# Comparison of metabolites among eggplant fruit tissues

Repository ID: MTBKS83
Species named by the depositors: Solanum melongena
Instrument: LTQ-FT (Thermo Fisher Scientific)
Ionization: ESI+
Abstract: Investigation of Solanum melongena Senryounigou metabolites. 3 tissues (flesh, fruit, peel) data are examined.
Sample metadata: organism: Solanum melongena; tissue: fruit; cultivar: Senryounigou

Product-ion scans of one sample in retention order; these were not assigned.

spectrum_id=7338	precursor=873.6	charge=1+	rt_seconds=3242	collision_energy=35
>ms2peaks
595.4/68
594.4/334
593.4/999
592.3/181
535.5/26
534.4/222
533.4/502

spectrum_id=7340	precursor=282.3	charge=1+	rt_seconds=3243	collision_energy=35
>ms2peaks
266.3/162
265.2/999
248.4/181
247.3/908
226.3/47
212.3/33
198.4/48
191.3/70
184.3/60
181.2/20
177.3/79
170.2/46
165.3/44
163.3/78
156.2/48
151.2/33
149.2/112
139.2/25
135.1/68
128.2/32
125.2/43
123.2/41
121.1/37
114.2/34
111.2/37
109.2/45
97.2/47
95.1/63

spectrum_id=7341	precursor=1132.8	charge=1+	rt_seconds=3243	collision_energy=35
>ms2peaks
1101.4/999
1083.6/27
1043.3/43
665.3/20

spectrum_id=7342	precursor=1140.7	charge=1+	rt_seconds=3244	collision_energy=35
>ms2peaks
1123.9/76
1122.7/229
1121.7/335
1111.7/42
1084.8/49
1083.7/217
1082.6/428
1081.7/999
1054.8/21
1053.5/38
1011.9/29
1010.6/40

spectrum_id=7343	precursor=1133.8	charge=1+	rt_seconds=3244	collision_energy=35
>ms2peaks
1102.6/474
1101.5/999
1083.7/22
1044.5/37
1043.4/29
665.3/20

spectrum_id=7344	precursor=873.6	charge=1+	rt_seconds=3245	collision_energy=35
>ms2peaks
595.4/75
594.3/377
593.4/999
592.5/213
535.3/35
534.3/232
533.4/603

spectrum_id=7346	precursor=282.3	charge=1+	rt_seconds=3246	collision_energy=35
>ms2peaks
266.3/199
265.3/999
248.3/144
247.3/893
226.4/43
212.4/48
198.3/42
191.2/52
181.3/37
177.1/62
170.2/45
163.2/86
156.2/41
153.2/45
151.2/55
149.3/95
142.2/35
137.2/35
135.2/85
128.2/44
125.1/43
123.0/34
121.3/43
114.2/35
111.2/34
109.1/31
97.2/33
95.2/57

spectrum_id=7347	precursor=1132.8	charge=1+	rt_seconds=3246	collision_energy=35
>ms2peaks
1102.5/32
1101.5/999
1083.7/24
1043.5/54
665.4/31

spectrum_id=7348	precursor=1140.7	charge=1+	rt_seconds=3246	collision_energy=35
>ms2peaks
1124.7/33
1123.7/87
1122.7/185
1121.7/378
1112.7/32
1084.8/70
1083.7/217
1082.7/570
1081.7/999
1053.7/38
1010.6/48

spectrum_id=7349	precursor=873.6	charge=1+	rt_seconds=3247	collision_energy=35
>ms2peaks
595.3/75
594.3/368
593.4/999
592.5/221
561.4/20
535.3/42
534.3/208
533.3/581

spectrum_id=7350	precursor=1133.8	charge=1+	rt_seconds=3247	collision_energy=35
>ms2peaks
1102.5/534
1101.5/999
1044.4/34
1043.4/26

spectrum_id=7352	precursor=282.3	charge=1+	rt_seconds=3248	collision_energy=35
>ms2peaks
266.4/189
265.2/970
248.3/187
247.3/999
226.2/44
212.3/54
198.3/44
191.2/55
184.3/43
177.3/75
170.3/50
165.3/39
163.2/88
156.3/49
151.2/39
149.2/103
142.2/43
137.2/49
135.2/88
128.2/53
125.2/33
123.2/48
121.2/40
114.2/34
111.1/43
109.1/52
97.1/51
95.1/59

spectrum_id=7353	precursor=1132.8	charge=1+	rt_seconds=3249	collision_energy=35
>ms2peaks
1102.5/26
1101.5/999
1043.6/33

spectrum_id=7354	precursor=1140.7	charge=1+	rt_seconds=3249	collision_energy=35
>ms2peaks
1124.8/34
1123.6/88
1122.7/256
1121.7/419
1111.7/33
1084.7/52
1083.7/237
1082.7/640
1081.6/999
1054.6/37
1053.4/25
1011.5/26
1010.6/41

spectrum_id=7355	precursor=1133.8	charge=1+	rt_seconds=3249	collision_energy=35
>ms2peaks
1102.6/536
1101.5/999
1043.4/26
665.4/21

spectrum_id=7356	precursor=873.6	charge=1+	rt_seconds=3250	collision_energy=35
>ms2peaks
595.4/63
594.4/344
593.4/999
592.3/134
561.4/29
535.5/29
534.4/190
533.3/522

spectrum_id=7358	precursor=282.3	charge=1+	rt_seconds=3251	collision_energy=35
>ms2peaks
266.3/150
265.3/999
248.3/124
247.3/841
226.4/40
212.2/43
198.3/37
191.2/45
184.2/38
177.2/57
170.2/37
165.2/38
163.2/94
156.3/37
151.2/40
149.2/87
142.2/46
139.1/32
137.2/32
135.1/66
128.2/39
123.2/51
121.2/37
114.2/41
111.1/38
109.2/53
97.0/37
95.1/57

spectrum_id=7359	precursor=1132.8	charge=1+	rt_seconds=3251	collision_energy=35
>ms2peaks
1102.6/31
1101.5/999
1043.4/33

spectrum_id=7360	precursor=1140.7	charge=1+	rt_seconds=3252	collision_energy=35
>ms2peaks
1124.7/20
1123.8/78
1122.7/230
1121.7/421
1111.8/33
1084.8/67
1083.7/225
1082.7/606
1081.6/999
1053.8/34
1011.7/30
1010.6/59

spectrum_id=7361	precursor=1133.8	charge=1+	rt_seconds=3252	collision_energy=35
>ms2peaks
1102.5/453
1101.5/999
1043.7/23
665.3/26

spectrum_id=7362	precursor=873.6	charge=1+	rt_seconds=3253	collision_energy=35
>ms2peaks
595.4/77
594.4/366
593.4/999
592.3/161
561.4/20
535.4/38
534.3/193
533.3/567

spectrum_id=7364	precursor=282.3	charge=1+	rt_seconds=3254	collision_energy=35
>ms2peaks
266.3/199
265.2/999
248.4/200
247.3/979
226.1/57
212.4/62
198.3/60
191.2/58
184.3/44
177.3/67
170.1/60
163.2/93
156.2/47
153.3/33
151.2/40
149.2/124
142.1/39
139.3/33
137.1/42
135.2/106
128.2/42
125.1/48
123.2/42
121.2/42
114.1/42
109.1/56
97.1/55
95.1/59

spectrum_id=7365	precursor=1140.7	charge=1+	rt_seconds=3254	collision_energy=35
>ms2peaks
1124.7/27
1123.7/99
1122.7/227
1121.6/428
1112.7/26
1111.7/38
1084.7/63
1083.7/223
1082.7/685
1081.6/999
1081.0/73
1054.6/40
1053.7/38
1012.6/29
1011.6/28
1010.6/57
879.7/23

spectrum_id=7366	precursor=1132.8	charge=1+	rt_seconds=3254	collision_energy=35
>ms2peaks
1101.5/999
1100.8/40
1043.6/31
665.4/35

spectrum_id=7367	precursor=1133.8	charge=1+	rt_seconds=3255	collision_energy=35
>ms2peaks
1102.6/501
1101.5/999
1043.8/27

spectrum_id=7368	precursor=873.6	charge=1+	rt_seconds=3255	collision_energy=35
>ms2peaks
595.4/68
594.4/405
593.4/999
592.6/247
561.4/26
535.4/42
534.4/227
533.4/585

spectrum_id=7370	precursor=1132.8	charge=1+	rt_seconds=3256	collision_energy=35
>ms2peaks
1102.5/54
1101.5/999
1083.4/24
1043.3/22
665.5/44

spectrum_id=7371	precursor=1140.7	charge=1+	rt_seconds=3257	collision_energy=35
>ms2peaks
1124.7/23
1123.7/81
1122.6/230
1121.7/389
1111.7/31
1084.7/72
1083.7/212
1082.7/519
1081.7/999
1054.6/24
1011.6/28
1010.6/47
914.6/27

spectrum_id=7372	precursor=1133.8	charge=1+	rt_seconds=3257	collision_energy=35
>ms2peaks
1102.5/434
1101.5/999
1044.4/22
1043.5/27

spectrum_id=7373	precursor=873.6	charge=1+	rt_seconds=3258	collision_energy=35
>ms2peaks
595.5/83
594.4/343
593.4/999
592.3/148
535.4/44
534.3/215
533.3/559

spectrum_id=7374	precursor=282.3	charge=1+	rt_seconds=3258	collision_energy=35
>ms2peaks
266.3/167
265.2/999
250.1/26
248.3/141
247.3/801
246.3/29
226.2/43
212.3/42
198.2/62
191.3/35
184.3/42
177.2/55
170.3/38
165.2/32
163.2/67
151.2/45
149.2/111
142.2/39
137.2/31
135.2/78
128.1/49
125.3/36
123.2/34
121.1/39
111.1/47
109.2/37
97.2/36
95.2/36

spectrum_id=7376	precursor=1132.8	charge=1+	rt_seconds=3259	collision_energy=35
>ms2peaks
1102.7/32
1101.4/999
1043.5/53
892.6/24
665.5/51

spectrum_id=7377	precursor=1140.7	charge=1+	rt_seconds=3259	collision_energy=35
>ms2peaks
1123.7/91
1122.7/267
1121.7/414
1111.7/33
1084.7/75
1083.7/215
1082.7/602
1081.6/999
1054.8/34
1053.5/31
1011.7/20
1010.7/39

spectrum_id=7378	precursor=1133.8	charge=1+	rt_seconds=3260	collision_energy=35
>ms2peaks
1102.6/413
1101.4/999
1044.5/27
1043.4/21

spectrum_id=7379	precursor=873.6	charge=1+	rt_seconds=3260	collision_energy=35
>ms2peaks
595.4/80
594.4/368
593.3/999
592.3/167
535.4/42
534.4/203
533.3/559

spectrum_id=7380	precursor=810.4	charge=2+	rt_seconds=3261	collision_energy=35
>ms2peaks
1224.5/41
1223.7/44
1222.6/76
1221.6/104
1166.6/47
1165.5/146
1164.5/258
1066.7/59
1065.6/134
994.5/56
794.6/60
793.6/162
789.0/62
788.2/221
780.5/37
737.9/41
737.1/999
736.4/806
728.1/171
723.5/38
722.8/225
681.3/84
680.5/445
679.9/655
666.0/255
555.3/35
538.4/41
533.3/57

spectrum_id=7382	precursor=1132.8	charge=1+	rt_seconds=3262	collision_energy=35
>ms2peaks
1102.5/25
1101.5/999
1043.3/52
665.4/27

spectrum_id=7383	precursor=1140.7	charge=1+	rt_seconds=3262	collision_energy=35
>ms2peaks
1124.8/34
1123.7/103
1122.7/197
1121.7/342
1111.7/25
1084.7/66
1083.6/202
1082.6/495
1081.6/999
1053.5/41
1011.6/25
1010.7/42

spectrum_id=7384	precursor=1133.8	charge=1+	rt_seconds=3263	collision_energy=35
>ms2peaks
1102.5/390
1101.5/999
1044.5/30
1043.5/28

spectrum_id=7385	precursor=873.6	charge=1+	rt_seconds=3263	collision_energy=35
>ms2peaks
595.4/70
594.4/364
593.4/999
592.5/223
561.4/24
535.3/41
534.4/198
533.4/537

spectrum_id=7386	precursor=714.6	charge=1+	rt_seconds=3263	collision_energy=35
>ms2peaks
697.5/40
696.4/999
573.4/20
534.6/156

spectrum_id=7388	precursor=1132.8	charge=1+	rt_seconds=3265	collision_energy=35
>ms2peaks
1102.6/28
1101.5/999
1043.4/44
665.3/34

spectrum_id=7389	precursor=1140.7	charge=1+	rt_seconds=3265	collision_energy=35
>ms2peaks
1123.7/60
1122.7/240
1121.7/324
1084.7/73
1083.6/216
1082.7/539
1081.6/999
1054.7/25
1053.7/27
1011.6/24
1010.6/48
914.6/21

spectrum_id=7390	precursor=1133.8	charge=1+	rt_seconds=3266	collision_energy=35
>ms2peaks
1102.5/545
1101.5/999
1043.5/34

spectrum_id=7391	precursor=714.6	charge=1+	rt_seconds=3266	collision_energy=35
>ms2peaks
697.4/65
696.4/999
534.4/249
516.6/26

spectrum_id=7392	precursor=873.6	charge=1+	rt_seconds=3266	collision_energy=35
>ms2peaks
595.4/77
594.4/367
593.4/999
592.3/168
535.4/37
534.4/196
533.4/516

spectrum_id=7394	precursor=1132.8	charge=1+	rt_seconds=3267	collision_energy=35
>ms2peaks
1102.5/25
1101.5/999
1043.6/45
665.4/21

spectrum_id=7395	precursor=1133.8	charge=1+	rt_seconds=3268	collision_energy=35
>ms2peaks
1102.5/481
1101.5/999
1044.5/26
1043.5/41

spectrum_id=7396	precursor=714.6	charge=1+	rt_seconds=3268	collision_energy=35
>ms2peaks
697.5/33
696.4/999
552.3/40
534.4/203
516.5/25

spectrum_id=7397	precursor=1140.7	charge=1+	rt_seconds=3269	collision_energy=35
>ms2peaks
1124.9/28
1123.8/72
1122.7/251
1121.6/380
1112.7/22
1111.6/26
1084.7/58
1083.7/208
1082.6/516
1081.7/999
1054.7/21
1053.6/23
1011.7/21
1010.7/39

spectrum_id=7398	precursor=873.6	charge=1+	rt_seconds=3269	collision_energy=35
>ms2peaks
595.3/70
594.4/360
593.4/999
592.3/152
561.3/22
535.4/43
534.4/217
533.4/528
